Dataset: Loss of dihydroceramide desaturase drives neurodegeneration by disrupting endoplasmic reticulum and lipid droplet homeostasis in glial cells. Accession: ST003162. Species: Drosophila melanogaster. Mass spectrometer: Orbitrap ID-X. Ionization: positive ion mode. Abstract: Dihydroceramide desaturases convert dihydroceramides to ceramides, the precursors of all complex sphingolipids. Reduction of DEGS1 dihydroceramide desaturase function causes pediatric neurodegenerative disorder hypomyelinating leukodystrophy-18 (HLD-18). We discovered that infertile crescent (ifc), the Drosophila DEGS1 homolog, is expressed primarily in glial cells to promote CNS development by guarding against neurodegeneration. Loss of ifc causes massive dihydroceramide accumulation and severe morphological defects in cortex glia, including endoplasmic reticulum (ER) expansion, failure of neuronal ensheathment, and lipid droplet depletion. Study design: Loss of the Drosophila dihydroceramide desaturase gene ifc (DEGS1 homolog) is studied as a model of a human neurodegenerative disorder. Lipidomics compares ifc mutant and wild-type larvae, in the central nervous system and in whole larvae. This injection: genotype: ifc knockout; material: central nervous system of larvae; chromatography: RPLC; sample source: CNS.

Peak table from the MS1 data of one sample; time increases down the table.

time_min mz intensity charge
1.53 267.180 2.7e5 1
1.53 273.131 1.5e5 -
1.53 567.364 1.4e5 1
1.53 524.262 9.9e4 1
1.53 229.236 9.8e4 -
1.53 259.152 9.4e4 -
1.53 474.270 9.0e4 1
1.53 298.222 7.8e4 -
1.53 655.345 7.1e4 1
1.53 481.771 7.1e4 2
1.53 259.094 4.4e4 -
1.53 548.375 4.2e4 2
1.54 287.147 1.9e5 1
1.54 434.780 1.7e5 2
1.54 223.154 1.2e5 -
1.54 278.186 1.1e5 -
1.54 268.175 9.6e4 -
1.54 868.553 7.8e4 1
1.54 238.165 6.3e4 -
1.54 303.178 5.7e4 -
1.54 268.212 5.6e4 -
1.54 757.448 4.9e4 1
1.54 543.364 4.4e4 1
1.54 784.559 3.8e4 -
1.55 416.228 2.7e5 1
1.55 238.201 2.0e5 1
1.55 460.254 1.6e5 1
1.55 635.367 1.3e5 1
1.55 289.105 9.6e4 -
1.55 527.866 7.3e4 -
1.55 312.202 7.1e4 -
1.55 230.081 6.9e4 1
1.55 306.206 6.5e4 -
1.55 326.217 6.1e4 -
1.55 456.793 6.0e4 2
1.55 312.238 1.5e5 1
1.55 310.222 6.7e4 -
1.55 296.207 5.7e4 -
1.55 254.196 4.2e4 -
1.55 298.186 4.2e4 -
1.56 378.850 1.1e5 -
1.56 478.819 4.5e4 -
1.56 356.868 4.0e4 -
1.57 482.835 4.6e4 -
1.57 582.804 4.4e4 -
1.57 796.568 4.1e4 1
1.57 375.767 3.8e4 -
1.59 340.894 8.4e4 -
1.59 284.118 7.9e4 1
1.59 398.788 1.2e5 2
1.59 330.200 5.8e4 -
1.59 576.796 4.5e4 -
1.60 271.152 1.2e5 1
1.60 212.082 1.1e5 1
1.60 221.074 8.5e4 -
1.60 560.822 6.8e4 -
1.60 294.228 4.4e4 -
1.61 456.837 1.1e5 -
1.61 317.194 8.9e4 1
1.61 204.059 1.2e5 1
1.61 441.280 3.9e4 -
1.62 440.863 2.1e5 -
1.62 838.542 1.6e5 1
1.62 307.207 1.4e5 2
1.62 434.855 1.2e5 -
1.62 513.809 1.1e5 2
1.62 391.011 9.4e4 1
1.62 278.092 6.6e4 -
1.62 605.390 5.3e4 2
1.62 388.995 4.3e4 -
1.62 511.356 3.9e4 2
1.62 326.038 3.8e4 -
1.63 289.141 1.2e5 -
1.63 462.242 9.0e4 1
1.63 649.383 8.2e4 1
1.63 462.845 6.4e4 -
1.63 267.996 6.3e4 -
1.63 542.390 4.4e4 2
1.63 464.303 4.3e4 -
1.63 296.243 1.7e5 1
1.63 300.253 5.5e4 -
1.64 574.286 2.3e5 1
1.64 294.861 6.0e4 3
1.64 341.128 5.6e4 1
1.64 632.801 5.2e4 -
1.64 557.339 4.4e4 2
1.64 355.915 1.4e5 3
1.64 1065.730 7.9e4 1
1.64 918.545 6.8e4 1
1.64 428.228 5.4e4 1
1.67 699.406 2.1e5 1
1.67 329.194 5.5e4 -
1.68 576.369 1.4e5 2
1.68 347.183 8.6e4 1
1.68 638.809 7.5e4 -
1.68 598.382 5.7e4 2
1.68 588.837 5.1e4 -
1.68 353.280 4.3e4 -
1.68 743.432 1.2e5 1
1.68 610.819 6.0e4 -
1.68 244.191 5.4e4 -
1.69 354.285 2.1e5 1
1.69 372.275 4.7e4 1
1.69 615.437 4.4e4 2
1.70 226.180 1.6e5 1
1.70 623.360 1.1e5 2
1.70 412.873 6.4e4 -
1.70 593.424 5.4e4 2
1.71 571.411 5.9e4 2
1.72 527.385 6.7e4 2
1.72 358.222 4.6e4 -
1.72 549.398 6.1e4 2
1.72 505.372 5.3e4 2
1.73 252.217 1.2e5 1
1.73 207.159 1.1e5 1
1.73 229.141 3.8e4 -
1.74 358.228 1.3e5 1
1.74 483.359 4.3e4 2
1.74 269.136 2.3e5 1
1.74 247.154 7.8e4 -
1.75 598.374 2.5e5 1
1.75 616.827 1.5e5 -
1.75 641.437 4.3e4 1
1.75 205.079 4.0e4 -
1.76 315.178 1.0e5 1
1.76 263.093 8.2e4 -
1.77 293.196 7.5e4 1
1.77 698.390 6.5e4 1
1.77 389.251 1.0e5 1
1.77 338.254 8.8e4 -
1.78 384.296 8.1e4 1
1.78 412.327 6.4e4 1
1.79 367.269 6.6e4 1
1.79 644.458 5.7e4 2
1.79 367.108 4.5e4 -
1.79 520.817 4.2e4 2
1.79 655.900 4.0e4 2
1.79 666.471 3.9e4 2
1.80 622.445 8.3e4 2
1.80 354.124 6.0e4 1
1.80 814.773 5.6e4 -
1.81 600.432 1.0e5 2
1.81 578.418 9.5e4 2
1.81 556.406 9.1e4 2
1.83 534.392 8.2e4 2
1.83 512.379 7.9e4 2
1.83 468.353 4.5e4 2
1.84 291.113 6.7e4 1
1.84 581.380 4.9e4 1
1.85 372.243 2.2e5 1
1.85 613.335 6.5e4 -
1.85 273.254 4.3e4 -
1.86 374.217 9.8e4 1
1.86 253.239 4.7e4 -
1.87 697.427 4.5e4 1
1.87 475.067 1.1e5 1
1.87 206.077 7.1e4 -
1.87 206.079 5.7e4 -
1.88 266.989 6.9e4 -
1.88 487.327 3.9e4 -
1.89 680.458 1.5e5 1
1.89 442.337 1.1e5 1
1.89 381.311 8.0e4 1
1.89 348.290 5.5e4 1
1.89 655.398 5.2e4 -
1.89 443.300 4.7e4 -
1.89 249.106 3.9e4 -
1.89 664.463 8.1e4 -
1.89 313.134 5.6e4 1
1.91 221.074 2.0e5 1
1.91 407.136 1.3e5 1
1.91 249.069 1.2e5 1
1.91 279.217 9.5e4 1
1.91 263.121 8.7e4 -
1.91 220.090 4.6e4 -
1.91 896.584 2.7e5 1
1.91 203.064 1.3e5 1
1.91 301.199 6.9e4 -
1.91 540.377 6.3e4 2
1.91 517.048 4.0e4 -
1.92 328.285 1.1e5 1
1.92 651.466 9.6e4 2
1.92 432.238 8.6e4 1
1.92 673.479 6.3e4 2
1.92 271.123 6.1e4 1
1.92 580.364 5.3e4 1
1.93 629.453 1.2e5 2
1.93 597.361 4.5e4 1
1.93 569.309 8.1e4 1
1.94 561.364 1.5e5 2
1.94 585.426 1.3e5 2
1.94 607.440 1.3e5 2
1.94 553.335 9.3e4 1
1.95 509.308 1.7e5 1
1.95 563.413 1.1e5 2
1.95 279.093 1.0e5 1
1.95 525.282 8.7e4 1
1.95 990.736 4.0e4 -
1.95 453.348 4.0e4 2
1.95 469.316 7.4e4 1
